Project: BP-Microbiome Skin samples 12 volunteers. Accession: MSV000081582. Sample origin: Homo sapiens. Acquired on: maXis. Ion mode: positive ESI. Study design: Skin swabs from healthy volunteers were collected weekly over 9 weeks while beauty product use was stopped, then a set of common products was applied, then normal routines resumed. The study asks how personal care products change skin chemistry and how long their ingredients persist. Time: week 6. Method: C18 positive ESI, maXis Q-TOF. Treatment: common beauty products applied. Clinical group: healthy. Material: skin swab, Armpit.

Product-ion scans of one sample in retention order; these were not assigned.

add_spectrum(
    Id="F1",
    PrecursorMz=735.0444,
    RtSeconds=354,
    data={101.0648: 32, 115.1102: 100, 117.0906: 52, 159.1049: 35, 159.1375: 29, 173.1534: 46, 174.1585: 29, 175.1315: 45, 315.2320: 31, 357.1527: 48, 483.3498: 32, 537.1426: 28, 599.4149: 32, 670.3926: 32}
)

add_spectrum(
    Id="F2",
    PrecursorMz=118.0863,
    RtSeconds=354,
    data={117.0514: 7, 117.0750: 8, 118.0277: 12, 118.0663: 13, 118.0872: 100, 118.1270: 11}
)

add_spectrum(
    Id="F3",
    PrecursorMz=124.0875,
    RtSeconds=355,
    data={107.0626: 9, 124.0857: 100}
)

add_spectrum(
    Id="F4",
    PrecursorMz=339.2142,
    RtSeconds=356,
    data={85.0280: 12, 156.1350: 15, 174.0720: 14, 179.0057: 15, 238.9653: 8, 239.0575: 8, 296.1533: 11, 297.0023: 10, 320.2813: 11, 321.2568: 9, 322.3087: 9, 328.9196: 6, 337.2261: 11, 339.2119: 100}
)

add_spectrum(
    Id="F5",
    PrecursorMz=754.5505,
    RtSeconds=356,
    data={115.1109: 76, 117.0887: 40, 157.1202: 36, 173.1553: 100, 233.1792: 63, 261.7086: 37, 272.1957: 38, 290.2444: 40, 327.7741: 40, 395.2927: 44, 715.4291: 39, 737.4974: 41, 745.5466: 40, 752.5665: 40}
)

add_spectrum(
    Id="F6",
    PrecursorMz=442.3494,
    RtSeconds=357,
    data={89.0579: 31, 91.0537: 27, 109.1023: 25, 147.1111: 25, 261.1622: 26, 283.1794: 26, 291.9707: 24, 351.1447: 24, 355.1530: 26, 384.9588: 25, 414.9323: 26, 416.2615: 23, 440.2879: 26, 442.3500: 100}
)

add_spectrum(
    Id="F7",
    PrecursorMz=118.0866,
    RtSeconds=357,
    data={104.5333: 24, 118.0854: 100}
)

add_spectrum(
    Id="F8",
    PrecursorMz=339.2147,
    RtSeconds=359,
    data={101.0588: 35, 111.0043: 32, 126.0242: 38, 142.0986: 47, 164.9780: 27, 176.0553: 27, 223.0712: 29, 237.1376: 28, 251.0719: 27, 305.0800: 36, 319.2223: 32, 337.1069: 44, 337.2242: 31, 339.2135: 100}
)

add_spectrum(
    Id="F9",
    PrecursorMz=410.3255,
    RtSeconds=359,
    data={85.0279: 21, 97.1016: 19, 136.0878: 20, 137.1357: 20, 227.0025: 19, 311.1374: 17, 330.8876: 22, 351.2436: 17, 352.2560: 18, 360.9535: 23, 371.1498: 19, 389.2222: 18, 395.3879: 20, 410.3212: 100}
)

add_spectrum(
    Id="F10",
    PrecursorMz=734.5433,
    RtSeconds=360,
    data={87.0472: 61, 115.1120: 63, 117.0926: 68, 159.1402: 53, 173.1522: 100, 217.1857: 61, 231.1919: 57, 233.1799: 55, 261.1997: 60, 303.8766: 51, 309.2295: 52, 311.2533: 58, 349.2502: 59, 552.9450: 64}
)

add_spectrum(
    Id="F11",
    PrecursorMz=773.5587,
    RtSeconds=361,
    data={109.1087: 51, 117.0911: 100, 142.0869: 45, 175.1324: 47, 176.1425: 49, 232.1682: 47, 233.1770: 88, 251.1854: 50, 459.3013: 45, 584.7117: 45, 668.9941: 50, 671.2738: 48, 671.8611: 50, 773.5546: 60}
)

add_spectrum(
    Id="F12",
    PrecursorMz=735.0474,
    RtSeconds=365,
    data={115.0755: 24, 115.1087: 23, 117.0897: 100, 118.0903: 28, 173.1538: 45, 174.1587: 36, 175.1296: 47, 191.1302: 22, 193.0339: 26, 214.0098: 27, 254.8244: 26, 291.2126: 27, 301.2242: 25, 422.8456: 26}
)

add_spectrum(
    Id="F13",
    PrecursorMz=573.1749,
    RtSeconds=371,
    data={135.0439: 18, 205.1239: 22, 339.2308: 17, 342.2397: 16, 359.8815: 17, 433.2382: 23, 480.9273: 19, 495.0315: 20, 504.3476: 17, 515.2832: 21, 537.2394: 16, 551.7017: 16, 570.2609: 18, 573.1708: 100}
)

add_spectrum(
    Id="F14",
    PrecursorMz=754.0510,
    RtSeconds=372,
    data={115.1123: 100, 116.1135: 41, 117.0928: 50, 173.1530: 92, 231.1953: 47, 233.1754: 28, 243.1823: 28, 301.2217: 56, 314.2200: 32, 327.7708: 44, 384.2341: 29, 751.5777: 46, 752.0726: 62, 754.0540: 92}
)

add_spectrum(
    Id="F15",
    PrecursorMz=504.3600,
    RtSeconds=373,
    data={115.1101: 17, 117.1009: 18, 173.1633: 16, 185.1293: 17, 189.0473: 17, 274.9839: 18, 297.1818: 17, 321.2463: 16, 388.7791: 19, 416.2658: 17, 453.2501: 18, 494.3331: 24, 501.7950: 18, 504.3593: 100}
)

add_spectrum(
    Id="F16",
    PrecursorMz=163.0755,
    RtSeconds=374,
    data={105.0330: 100, 106.0489: 19, 120.0883: 27, 143.9982: 18, 163.0772: 91}
)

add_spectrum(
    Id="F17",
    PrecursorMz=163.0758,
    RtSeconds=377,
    data={91.0519: 33, 105.0342: 88, 106.0367: 47, 137.1031: 13, 163.0773: 100}
)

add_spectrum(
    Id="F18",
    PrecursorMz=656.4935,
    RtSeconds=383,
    data={115.0792: 20, 133.0874: 15, 157.1229: 37, 175.1365: 14, 215.1656: 17, 216.1738: 13, 236.9083: 14, 282.2507: 16, 311.2990: 14, 352.3496: 15, 537.1651: 15, 561.3945: 21, 576.4105: 15, 656.4954: 100}
)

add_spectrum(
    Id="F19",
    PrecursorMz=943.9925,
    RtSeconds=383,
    data={165.0701: 23, 196.8644: 22, 245.9361: 20, 248.9630: 20, 371.1846: 23, 424.6958: 20, 501.2436: 26, 644.8402: 22, 657.1445: 22, 684.2323: 23, 779.6744: 22, 882.9871: 23, 904.1171: 23, 943.9843: 100}
)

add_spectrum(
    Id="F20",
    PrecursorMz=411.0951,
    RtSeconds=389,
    data={132.9866: 25, 133.0829: 22, 138.0193: 30, 191.1824: 22, 219.0997: 23, 239.1481: 25, 241.2201: 22, 243.2311: 22, 253.1676: 59, 351.1523: 25, 374.1889: 24, 393.3196: 100, 394.3269: 30, 411.0955: 49}
)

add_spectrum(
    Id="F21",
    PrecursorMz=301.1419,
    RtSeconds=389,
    data={151.1530: 22, 195.1248: 19, 203.0593: 27, 257.9980: 12, 261.0306: 28, 276.9388: 17, 282.2737: 22, 283.1728: 32, 285.1902: 19, 289.7875: 11, 299.1681: 15, 301.1440: 100}
)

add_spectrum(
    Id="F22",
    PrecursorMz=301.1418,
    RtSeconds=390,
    data={91.0729: 69, 97.9910: 74, 152.0024: 56, 159.1126: 83, 175.1466: 93, 221.0314: 56, 242.2805: 66, 243.2871: 74, 267.0258: 88, 276.1589: 62, 277.0780: 69, 283.1765: 100, 283.2166: 74, 284.1440: 53}
)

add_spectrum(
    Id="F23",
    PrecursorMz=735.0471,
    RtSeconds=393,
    data={89.0561: 17, 101.1028: 18, 115.1124: 58, 117.0898: 73, 157.1253: 19, 166.0905: 17, 173.1533: 100, 174.1614: 17, 175.1322: 40, 231.1946: 23, 232.1936: 17, 233.1750: 25, 291.2202: 22, 356.2819: 16}
)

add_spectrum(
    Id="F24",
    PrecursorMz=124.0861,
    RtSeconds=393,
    data={82.0251: 22, 124.0873: 100}
)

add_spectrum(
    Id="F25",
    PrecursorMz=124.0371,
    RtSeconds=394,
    data={106.0695: 46, 124.0373: 100}
)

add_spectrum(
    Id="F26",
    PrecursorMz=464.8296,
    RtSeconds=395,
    data={81.0325: 31, 117.0902: 100, 118.0956: 26, 157.1079: 32, 175.1358: 58, 176.1609: 30, 215.1422: 32, 221.1496: 28, 257.2388: 27, 260.1707: 29, 313.2025: 29, 371.2570: 32, 405.2394: 32, 445.3373: 29}
)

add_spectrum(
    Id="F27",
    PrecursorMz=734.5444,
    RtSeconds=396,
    data={101.0970: 25, 115.1116: 34, 116.0793: 18, 116.1135: 26, 117.0928: 60, 173.1529: 100, 174.1570: 25, 175.1315: 48, 233.1784: 32, 233.2041: 21, 234.1776: 20, 291.2186: 23, 349.2541: 25, 435.2393: 23}
)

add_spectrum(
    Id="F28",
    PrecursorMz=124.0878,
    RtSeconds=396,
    data={108.9115: 12, 115.9144: 9, 120.0165: 18, 124.0890: 100}
)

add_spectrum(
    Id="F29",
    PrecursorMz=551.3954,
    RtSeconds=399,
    data={87.0452: 53, 117.0901: 89, 126.0844: 53, 131.0657: 52, 173.1475: 86, 177.0934: 56, 177.1130: 100, 180.1299: 57, 304.1362: 55, 364.2048: 55, 461.2583: 55, 542.8740: 86, 543.3909: 94, 545.8588: 65}
)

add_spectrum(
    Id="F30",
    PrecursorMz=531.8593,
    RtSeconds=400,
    data={85.1052: 32, 89.0585: 34, 133.0860: 100, 166.0885: 45, 177.1140: 57, 199.1286: 35, 221.1376: 28, 254.1441: 39, 257.2508: 28, 520.8646: 49, 521.3720: 42, 523.3427: 42, 523.8585: 34, 529.3765: 28}
)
